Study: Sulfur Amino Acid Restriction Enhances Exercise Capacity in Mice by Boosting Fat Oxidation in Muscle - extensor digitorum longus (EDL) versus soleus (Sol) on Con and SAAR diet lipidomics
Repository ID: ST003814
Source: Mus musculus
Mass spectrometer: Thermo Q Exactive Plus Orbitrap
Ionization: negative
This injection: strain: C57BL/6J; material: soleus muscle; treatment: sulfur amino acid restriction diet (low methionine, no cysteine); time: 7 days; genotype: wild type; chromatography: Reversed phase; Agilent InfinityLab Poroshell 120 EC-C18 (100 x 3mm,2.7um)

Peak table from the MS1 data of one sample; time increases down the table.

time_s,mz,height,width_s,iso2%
961,761.592,1.7e5,42,-
961,648.558,1.5e5,7,-
961,882.662,1.3e5,8,-
963,537.489,6.6e5,34,-
963,891.718,3.5e5,8,-
963,775.755,2.6e5,13,-
963,647.635,2.4e5,17,-
963,782.650,2.3e5,10,-
963,956.707,1.4e5,11,-
963,583.567,1.2e5,27,-
964,884.579,6.8e5,10,-
964,800.661,5.5e5,10,-
964,702.605,4.6e5,11,-
964,875.712,3.9e5,8,-
964,697.504,2.0e5,21,-
964,984.742,1.9e5,8,47
964,639.522,1.8e5,14,-
964,705.580,1.3e5,7,-
964,910.700,1.3e5,6,-
966,653.493,1.0e6,10,35
966,721.545,8.6e5,10,-
966,724.518,5.0e5,10,-
966,950.692,4.6e5,13,-
966,808.666,4.2e5,11,-
966,663.522,1.9e5,10,-
967,862.665,7.9e5,14,36
967,871.662,6.6e5,8,-
967,710.643,5.0e5,13,21
967,680.512,4.4e5,10,-
967,692.342,2.6e5,8,-
967,917.650,2.2e5,13,49
967,720.548,2.1e5,8,-
967,683.626,2.0e5,11,-
967,807.631,1.7e5,13,-
967,833.760,1.6e5,21,-
967,535.508,1.5e5,24,-
968,785.646,4.3e5,10,-
968,689.682,3.2e5,10,-
968,854.591,2.0e5,11,-
970,661.440,1.1e6,10,-
970,828.593,1.0e6,13,22
970,812.662,9.3e5,10,15
970,885.708,7.5e5,11,-
970,220.147,6.8e5,13,-
970,479.483,6.3e5,53,-
970,997.856,4.8e5,14,-
970,915.599,4.2e5,10,-
970,477.393,2.2e5,10,-
970,787.613,1.5e5,11,-
970,744.592,1.4e5,11,-
971,954.687,3.9e5,10,-
971,573.489,2.8e5,8,-
971,610.580,2.3e5,8,-
971,615.443,2.3e5,10,-
971,509.457,1.5e5,18,-
973,727.553,1.2e6,10,-
973,756.591,4.5e5,11,-
973,805.766,2.3e5,17,-
973,886.592,2.0e5,18,-
973,690.607,1.5e5,10,-
974,637.591,3.0e5,10,-
974,742.576,2.2e5,8,-
974,713.622,2.1e5,14,-
974,569.437,1.9e5,42,-
974,421.405,1.7e5,15,-
975,703.592,1.2e6,11,30
975,655.564,1.1e6,10,12
975,628.546,7.4e5,8,39
975,844.689,5.7e5,10,-
975,827.598,5.7e5,13,-
975,671.528,5.2e5,10,-
975,501.432,4.5e5,8,-
975,798.603,4.1e5,14,-
975,900.670,3.9e5,22,-
975,592.568,3.4e5,10,-
975,674.504,3.1e5,14,-
975,820.646,2.5e5,11,-
975,665.537,2.4e5,14,-
977,653.470,2.4e5,7,-
977,641.302,1.4e5,7,-
978,603.477,3.7e5,11,43
978,926.686,2.6e5,11,-
978,701.323,2.1e5,10,-
978,977.729,1.7e5,49,-
978,791.749,1.6e5,15,-
978,519.421,1.4e5,29,-
980,806.604,7.0e5,15,-
980,591.454,1.9e5,8,-
981,255.822,2.8e5,14,-
981,549.525,2.1e5,29,-
981,888.671,1.7e5,14,-
981,933.705,1.4e5,21,-
981,865.675,1.4e5,22,-
981,981.767,1.3e5,22,-
982,832.645,7.1e5,8,42
982,313.218,3.1e5,13,-
982,846.600,2.4e5,10,-
982,636.594,1.9e5,10,-
982,938.692,1.8e5,10,-
984,697.545,1.2e6,10,-
984,776.418,1.1e6,11,11
984,700.519,8.1e5,10,-
984,673.501,3.3e5,8,-
984,696.549,3.2e5,10,-
984,699.520,2.5e5,18,-
984,521.437,1.9e5,13,-
985,931.662,3.8e5,13,47
985,299.202,3.4e5,14,-
985,703.698,2.3e5,14,-
985,822.603,2.3e5,10,-
985,860.670,1.7e5,6,-
985,958.680,1.5e5,11,-
985,882.706,1.4e5,8,-
987,730.575,6.5e5,14,20
987,533.530,4.4e5,11,-
987,618.584,1.8e5,15,-
987,773.738,1.5e5,38,-
988,747.723,7.1e5,11,-
988,799.660,5.9e5,14,-
988,845.797,1.3e5,17,-
989,681.580,9.6e5,11,25
989,683.527,7.1e5,10,-
989,654.605,5.1e5,13,-
989,787.755,4.2e5,13,26
989,625.438,3.2e5,10,-
989,848.616,1.6e5,8,-
991,680.577,7.7e5,6,-
991,698.632,4.6e5,13,-
991,899.723,4.2e5,13,-
991,773.589,2.1e5,10,-
991,718.315,2.0e5,87,-
991,853.673,1.9e5,15,-
991,986.659,1.4e5,8,-
992,644.598,5.4e5,10,-
992,723.561,5.0e5,13,-
992,726.535,3.1e5,13,-
992,687.666,2.4e5,10,-
992,682.527,2.0e5,10,-
992,690.605,1.4e5,7,-
992,573.503,1.3e5,32,-
994,724.644,3.5e5,8,-
994,944.658,2.8e5,13,47
994,557.437,2.7e5,22,-
994,979.745,2.5e5,22,-
994,959.721,2.3e5,24,-
995,655.508,7.6e5,11,36
995,742.333,6.9e5,13,42
995,627.561,4.8e5,11,32
995,501.432,3.1e5,8,-
995,591.575,2.0e5,15,-
995,597.548,1.9e5,88,-
995,491.408,1.8e5,6,-
995,611.563,1.3e5,71,-
996,571.453,8.5e5,36,-
996,654.580,6.9e5,13,-
996,758.608,5.2e5,11,-
996,642.561,2.5e5,8,-
996,789.626,2.5e5,11,-
996,761.737,1.8e5,8,-
996,709.540,1.7e5,10,-
996,912.715,1.4e5,11,-
996,641.537,1.3e5,11,-
998,669.580,3.6e5,13,26
998,980.747,1.7e5,17,-
999,679.511,7.8e5,7,30
999,747.560,4.0e5,8,-
999,780.709,3.1e5,10,-
999,782.609,2.4e5,17,-
999,706.527,2.2e5,10,-
999,750.533,1.8e5,7,-
999,817.801,1.6e5,24,-
999,753.691,1.4e5,13,-
999,259.816,1.3e5,21,-
999,981.872,1.2e5,11,-
1001,753.568,3.9e5,10,-
1001,695.595,3.8e5,14,-
1001,668.577,3.2e5,15,-
1001,547.546,2.2e5,10,-
1001,928.662,2.2e5,10,-
1001,877.729,2.2e5,8,-
1001,685.541,1.9e5,15,-
1001,808.622,1.9e5,20,-
1001,593.589,1.4e5,24,-
1001,689.537,1.4e5,6,-
1002,952.708,1.1e6,10,20
1002,810.681,8.8e5,10,14
1002,689.683,2.0e5,15,-
1002,878.641,1.6e5,8,66
1003,889.719,1.1e6,11,-
1003,864.672,9.0e5,8,41
1003,836.681,2.4e5,10,-
1003,985.736,2.1e5,22,-
1003,563.540,1.6e5,35,-
1003,768.671,1.5e5,14,-
1003,905.660,1.4e5,20,-
1005,729.566,9.7e5,18,-
1005,565.521,7.8e5,28,-
1005,735.698,3.5e5,10,-
1005,935.719,3.3e5,17,-
1005,667.553,2.4e5,14,-
1005,632.599,2.4e5,14,-
1005,829.696,2.1e5,8,-
1005,830.608,2.0e5,10,-
1005,896.720,1.4e5,7,-
1005,971.722,1.3e5,8,-
1006,720.374,2.5e5,8,-
1006,758.973,1.7e5,35,-
1006,763.444,1.6e5,8,-
1009,900.715,7.3e5,10,17
1009,800.618,7.1e5,10,-
1009,595.579,6.7e5,8,-
1009,876.671,4.2e5,10,31
1009,687.191,3.1e5,10,-
1009,840.692,2.4e5,8,-
1009,915.694,2.3e5,20,-
1009,863.680,2.2e5,8,-
1009,738.663,2.0e5,13,-
1009,477.267,1.5e5,17,-
1009,755.581,1.4e5,21,-
1009,765.197,1.4e5,8,-
1009,668.621,1.3e5,7,-
1010,712.647,5.0e5,13,-
1010,742.663,1.9e5,18,-
1012,706.571,7.6e5,14,-
1012,537.489,4.4e5,10,-
1012,760.299,1.9e5,36,-
1012,762.510,1.8e5,56,-
1012,693.570,1.4e5,13,-
1013,638.610,5.6e5,10,-
1013,826.634,3.8e5,11,-
1013,849.682,2.9e5,8,-
1013,847.813,1.8e5,27,-
1013,592.568,1.6e5,14,-
1015,961.736,5.9e5,22,-
1015,766.628,1.7e5,10,-
1016,928.701,6.2e5,22,-
1016,780.581,4.5e5,10,-
1016,734.593,2.2e5,7,-
1016,681.189,2.1e5,10,-
1016,876.843,1.9e5,7,-
1016,699.559,1.3e5,10,-
1017,666.605,3.3e5,10,-
1017,505.424,1.7e5,7,-
1017,946.791,1.4e5,8,-
1019,806.597,8.9e5,8,20
1019,521.530,5.7e5,53,-
1019,891.692,5.2e5,29,-
1019,707.236,3.7e5,11,-
1019,902.856,3.0e5,8,-
1019,639.631,3.0e5,43,-
1019,449.437,2.7e5,14,-
1019,706.051,2.7e5,11,-
1019,786.629,2.6e5,8,-
1019,749.589,2.5e5,8,-
1019,631.508,2.2e5,14,-
1019,509.494,1.6e5,20,-
1019,732.633,1.4e5,11,-
1020,549.562,1.1e6,32,10
1020,884.720,4.1e5,10,-
1020,916.700,2.9e5,13,-
1020,930.889,2.3e5,8,-
1020,958.791,2.1e5,7,-
1020,972.807,1.9e5,8,-
1020,874.634,1.6e5,10,-
1020,580.568,1.6e5,11,-
1022,529.462,7.2e5,10,-
1022,577.556,1.6e5,21,-
1023,804.449,1.1e6,10,10
1023,789.770,5.0e5,11,16
1023,987.750,4.5e5,25,-
1023,941.710,3.3e5,17,-
1023,664.625,2.9e5,11,-
1023,747.479,2.6e5,14,-
1023,860.674,2.0e5,11,-
1023,745.744,1.9e5,27,-
1023,735.397,1.6e5,8,-
1023,852.770,1.3e5,11,-
1024,829.801,3.0e5,13,-
1024,850.633,2.1e5,10,-
1024,771.479,1.4e5,56,-
1026,690.642,4.1e5,10,-
1026,559.453,3.6e5,18,-
1026,752.677,2.7e5,10,-
1026,723.480,2.2e5,20,-
1026,657.524,1.9e5,10,-
1027,914.731,5.0e5,8,-
1027,731.584,4.5e5,8,-
1027,901.741,2.8e5,8,-
1027,747.981,2.8e5,56,-
1027,890.685,2.3e5,10,-
1027,729.712,2.2e5,10,-
1027,814.633,1.7e5,8,-
1027,854.710,1.3e5,7,-
1029,726.663,9.8e5,10,11
1029,711.559,4.1e5,10,-
1029,893.663,2.4e5,20,47
1029,702.618,1.9e5,13,-
1029,666.640,1.3e5,8,-
1030,707.585,9.2e5,13,-
1030,573.468,6.4e5,39,-
1030,575.578,3.0e5,8,-
1030,784.625,2.1e5,10,-
1030,937.735,1.8e5,24,-
1030,803.787,1.3e5,17,-
1031,738.663,2.5e5,11,-
1031,653.470,2.4e5,10,-
1031,904.699,1.9e5,11,-
1033,967.723,4.6e5,15,-
1033,990.628,1.5e5,11,-
1034,770.364,7.1e5,13,43
1034,894.370,1.8e5,10,-
1034,946.792,1.6e5,11,-
1036,795.595,2.4e5,22,-
1036,822.757,2.1e5,10,-
1036,890.859,1.6e5,7,-
1036,694.050,1.5e5,8,-
1037,720.652,1.1e6,10,12
1037,963.750,5.0e5,21,97
1037,679.637,4.2e5,15,-
1037,681.677,2.3e5,32,-
1037,615.550,1.7e5,24,45
1038,731.730,2.1e5,10,-
1038,597.583,1.9e5,25,-
1038,901.711,1.5e5,18,-
1038,796.705,1.4e5,11,-
1040,919.679,4.1e5,15,-
1040,906.671,3.8e5,11,45
1040,877.714,1.9e5,24,-
1040,678.643,1.8e5,15,-
1040,933.688,1.8e5,10,-
1040,589.593,1.4e5,7,-
1041,733.601,1.4e5,11,-
1043,893.709,8.0e5,13,18
1043,989.766,4.3e5,20,-
1043,827.621,2.9e5,11,-
1043,810.613,2.8e5,15,-
1043,887.642,2.6e5,11,-
1043,697.565,2.2e5,7,-
1043,773.776,1.5e5,8,-
1044,748.406,2.7e5,10,-
1044,927.729,2.2e5,20,-
1044,770.690,2.0e5,11,-
1044,869.666,1.3e5,8,-
1044,911.820,1.3e5,14,-
1045,972.711,2.8e5,14,-
1045,748.486,2.8e5,50,-
1045,697.656,2.6e5,7,-
1045,729.616,2.3e5,158,-
1045,760.310,1.9e5,13,-
1045,773.671,1.7e5,67,-
1047,746.641,5.6e5,103,-
1047,945.696,5.0e5,13,-
1047,707.668,3.7e5,70,-
1047,724.487,2.9e5,39,-
1047,783.699,1.5e5,13,-
1049,741.616,9.7e5,149,-
1049,666.641,8.5e5,10,-
1049,725.670,3.9e5,82,-
1049,565.521,3.6e5,10,-
1049,760.281,2.0e5,17,-
1051,762.634,1.1e6,99,-
1051,577.593,1.0e6,38,-
1051,895.680,5.6e5,14,-
1051,808.613,5.1e5,8,-
1051,809.611,4.9e5,18,-
1051,724.989,2.3e5,36,-
1051,960.806,2.2e5,8,-
1051,904.872,1.9e5,10,-
1051,460.330,1.8e5,144,-
1051,988.836,1.4e5,7,-
1051,898.684,1.3e5,14,-
1052,692.658,8.3e5,11,-
1052,831.817,5.1e5,10,-
1052,758.958,2.3e5,49,-
1052,974.822,2.2e5,8,-
1052,735.398,1.9e5,8,-
1052,790.612,1.7e5,7,-
1052,751.692,1.5e5,124,-
1052,932.904,1.4e5,7,-
1052,957.737,1.3e5,32,-
1054,734.670,3.3e5,10,-
1054,953.746,2.8e5,15,-
1055,771.662,9.1e5,124,-
1055,787.658,4.9e5,123,-
1055,757.611,4.8e5,116,-
1055,659.539,2.1e5,8,-
1055,791.617,1.4e5,7,-
1056,924.699,3.2e5,15,-
1056,564.581,1.8e5,28,-
1056,871.848,1.8e5,14,-
1058,903.729,3.5e5,24,-
1058,822.642,3.4e5,11,-
1058,696.634,1.8e5,42,-
1059,832.480,8.4e5,13,13
1059,788.661,2.7e5,96,-
1059,993.740,1.4e5,39,-
1061,563.578,4.3e5,47,-
1061,477.468,4.1e5,11,-
1061,895.725,3.0e5,14,-
1061,725.493,2.8e5,26,-
